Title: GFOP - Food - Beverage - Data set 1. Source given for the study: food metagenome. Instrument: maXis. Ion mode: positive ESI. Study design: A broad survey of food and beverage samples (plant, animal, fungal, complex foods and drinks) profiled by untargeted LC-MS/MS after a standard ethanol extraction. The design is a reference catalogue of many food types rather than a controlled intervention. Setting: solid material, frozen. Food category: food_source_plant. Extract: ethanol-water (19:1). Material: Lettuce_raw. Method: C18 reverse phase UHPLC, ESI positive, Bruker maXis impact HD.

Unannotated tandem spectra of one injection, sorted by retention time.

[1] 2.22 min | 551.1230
135.043	5
145.028	6
163.038	100
164.042	11
273.025	8
374.074	4
411.058	14
429.073	14

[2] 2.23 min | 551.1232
135.044	6
145.027	5
163.038	100
164.042	11
231.014	6
249.028	7
273.029	7
393.048	5
411.060	16
429.070	15

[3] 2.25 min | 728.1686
163.039	29
355.099	4
374.076	6
377.084	100
378.085	13

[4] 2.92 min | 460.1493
159.078	40
163.041	31
187.078	35
187.114	51
215.108	92
216.107	29
243.103	32
261.115	28
262.119	28
279.122	100

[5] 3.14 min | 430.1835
103.055	5
121.065	100
122.068	12
150.090	24
171.082	4
310.126	6
430.186	32

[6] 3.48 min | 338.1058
91.055	6
119.049	27
135.028	12
144.079	6
147.044	100
148.049	6
158.028	7
161.007	8
174.038	12
176.054	10

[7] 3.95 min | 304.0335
98.976	99
137.026	68
163.032	77
229.048	100
257.046	72
273.040	63

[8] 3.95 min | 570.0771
271.043	18
303.050	100
304.054	17
324.023	15
325.031	27
377.019	25
395.029	29
503.057	14
521.063	15
529.095	19

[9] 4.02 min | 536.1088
145.028	18
163.039	100
164.042	9
215.049	7
237.010	8
255.016	8
273.027	12
319.107	8
359.070	12
377.085	86

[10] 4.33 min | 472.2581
133.085	10
133.102	7
144.077	7
177.113	9
225.150	11
240.112	8
469.252	24
469.752	20
470.250	7
472.256	100

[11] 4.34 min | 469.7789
89.059	87
133.085	100
144.076	89
146.089	31
177.112	34

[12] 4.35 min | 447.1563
171.060	2
301.078	1
301.120	11
317.092	14
318.093	2
319.093	1
323.119	2
373.085	3
429.149	4
447.155	100

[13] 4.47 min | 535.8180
89.060	55
133.086	100
144.074	35
177.113	80

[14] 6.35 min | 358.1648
131.001	40
147.030	28
149.013	57
156.036	100
167.022	28
177.007	22
311.063	31
317.180	21
335.193	23
358.164	25

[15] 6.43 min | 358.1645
131.002	57
149.011	82
156.035	100
167.021	42
177.009	30
277.139	51
293.054	41
311.063	81
335.190	42
358.167	34

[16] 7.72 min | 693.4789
693.325	3
693.479	100

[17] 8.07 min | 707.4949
133.088	2
184.070	1
707.494	100

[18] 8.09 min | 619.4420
331.953	5
393.971	9
413.979	7
415.973	7
455.988	9
475.993	8
477.989	15
540.008	45
558.018	16
619.442	100

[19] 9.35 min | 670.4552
447.281	5
575.504	22
576.502	8
667.402	9
668.414	5
670.455	100

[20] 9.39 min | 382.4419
135.120	4
186.220	4
382.442	100

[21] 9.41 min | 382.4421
382.442	100

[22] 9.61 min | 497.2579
127.039	7
169.018	9
174.989	17
189.008	10
225.042	11
332.156	14
333.149	13
335.259	16
494.568	100
495.570	51

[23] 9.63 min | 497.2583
95.084	8
167.037	6
174.989	6
189.006	19
225.042	8
332.151	9
333.147	9
335.262	7
494.570	100
495.572	47

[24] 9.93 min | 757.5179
184.073	100
185.076	6
573.494	5
575.507	14
585.415	5
599.506	5
755.456	7
757.519	73

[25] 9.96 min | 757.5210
184.073	100
185.076	5
575.503	11
576.512	6
629.549	5
755.455	6
757.521	78

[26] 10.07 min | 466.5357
464.522	12
466.534	100

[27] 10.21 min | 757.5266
184.073	100
185.077	9
261.221	8
335.254	8
573.490	13
575.504	35
576.511	17
629.555	11
755.459	27
757.522	9

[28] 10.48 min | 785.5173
184.073	51
185.078	5
261.222	4
597.490	53
598.495	27
599.499	13
601.516	4
645.587	8
659.601	5
785.516	100

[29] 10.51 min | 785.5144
183.044	6
184.073	63
597.489	84
598.493	47
599.500	13
601.527	7
645.581	11
659.601	10
660.609	7
785.514	100

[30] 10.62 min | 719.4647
148.997	13
183.042	8
261.224	5
263.236	9
335.259	7
337.273	6
575.504	10
597.489	100
598.493	20
719.462	8

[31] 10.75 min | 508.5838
506.533	6
508.583	100

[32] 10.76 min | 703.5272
109.100	6
123.116	8
183.039	9
239.238	14
313.274	12
574.496	11
575.505	100
576.507	40
577.520	63
578.523	29

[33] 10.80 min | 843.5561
184.074	2
200.117	2
417.244	3
475.284	3
533.325	3
597.489	5
617.513	5
649.413	3
765.494	3
843.557	100

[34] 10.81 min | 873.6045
115.076	3
117.091	3
118.085	3
186.120	2
313.200	3
447.299	3
563.378	4
621.420	3
679.455	2
873.603	100

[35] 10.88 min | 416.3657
150.068	21
151.075	100
152.080	18
177.091	8
191.106	13
416.366	24

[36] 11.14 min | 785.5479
183.042	6
263.237	9
337.274	7
339.162	6
599.504	100
600.507	40
601.513	12

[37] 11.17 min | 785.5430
183.041	6
263.237	7
337.168	6
337.274	8
339.163	6
599.505	100
600.508	37
601.515	10

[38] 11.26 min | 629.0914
621.423	4
629.094	100

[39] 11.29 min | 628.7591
447.286	6
625.305	9
628.759	100

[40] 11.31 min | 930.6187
87.045	4
157.124	3
417.246	3
475.294	2
649.413	5
650.422	2
707.457	4
823.530	3
881.580	3
930.617	100

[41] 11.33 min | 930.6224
157.122	3
417.252	3
475.280	2
533.327	3
591.377	4
649.413	4
823.549	3
928.133	4
928.649	2
930.621	100

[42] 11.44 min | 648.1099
351.209	4
389.247	3
409.269	3
648.109	100

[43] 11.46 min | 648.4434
337.107	4
447.298	3
563.373	2
648.442	100

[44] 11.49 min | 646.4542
117.091	69
380.249	100
438.286	83
467.311	94
505.333	69
545.362	60
633.101	61

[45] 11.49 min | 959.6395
87.046	3
99.080	5
337.168	4
533.341	5
591.369	3
649.427	4
823.543	3
882.586	3
957.666	5
959.641	100

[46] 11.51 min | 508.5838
492.549	5
508.582	100

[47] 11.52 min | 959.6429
87.044	3
117.089	3
157.123	4
200.123	3
337.165	3
533.337	3
649.415	3
707.457	5
823.545	4
959.642	100

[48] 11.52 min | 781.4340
189.003	7
225.042	8
335.152	9
337.168	68
337.278	9
338.170	20
339.162	32
599.504	100
600.509	26
781.437	10

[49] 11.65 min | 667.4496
666.774	37
667.107	37
667.410	62
667.453	100
667.597	5
667.791	75

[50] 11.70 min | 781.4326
189.005	20
203.020	11
225.042	13
335.151	16
337.166	100
338.172	24
339.165	39
599.506	64
600.515	21
781.428	12

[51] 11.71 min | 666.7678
467.299	6
525.358	7
651.430	8
651.763	11
666.771	100

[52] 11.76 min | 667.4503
380.242	1
409.268	2
417.250	1
438.284	2
439.287	2
496.332	1
563.382	2
651.434	2
651.771	1
667.452	100

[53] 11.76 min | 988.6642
99.082	4
186.124	4
649.402	4
766.506	4
986.670	5
988.662	100

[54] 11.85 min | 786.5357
123.092	9
124.087	100
125.082	51
339.162	7
495.270	9
551.332	8
599.506	21
607.394	17
663.455	11
664.461	6

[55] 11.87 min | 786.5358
124.087	100
125.081	47
339.162	20
551.332	11
599.506	39
600.512	14
607.393	11
608.403	12
661.425	10
663.461	11

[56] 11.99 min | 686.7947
409.262	2
481.303	2
651.763	2
670.778	3
671.129	2
671.454	6
686.797	100

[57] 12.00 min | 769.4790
170.979	5
195.001	3
325.212	12
326.216	2
467.253	12
468.257	3
489.236	13
490.237	2
599.511	3
769.477	100

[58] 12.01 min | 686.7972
409.263	3
452.270	2
467.311	3
615.497	3
616.497	3
670.788	2
671.122	2
679.470	2
683.437	2
686.799	100

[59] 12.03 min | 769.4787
170.980	5
195.001	2
325.212	12
326.219	3
467.255	10
468.252	3
489.238	11
490.238	2
599.501	2
769.477	100

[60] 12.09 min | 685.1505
438.285	73
496.829	62
621.413	100
679.460	64
683.367	65
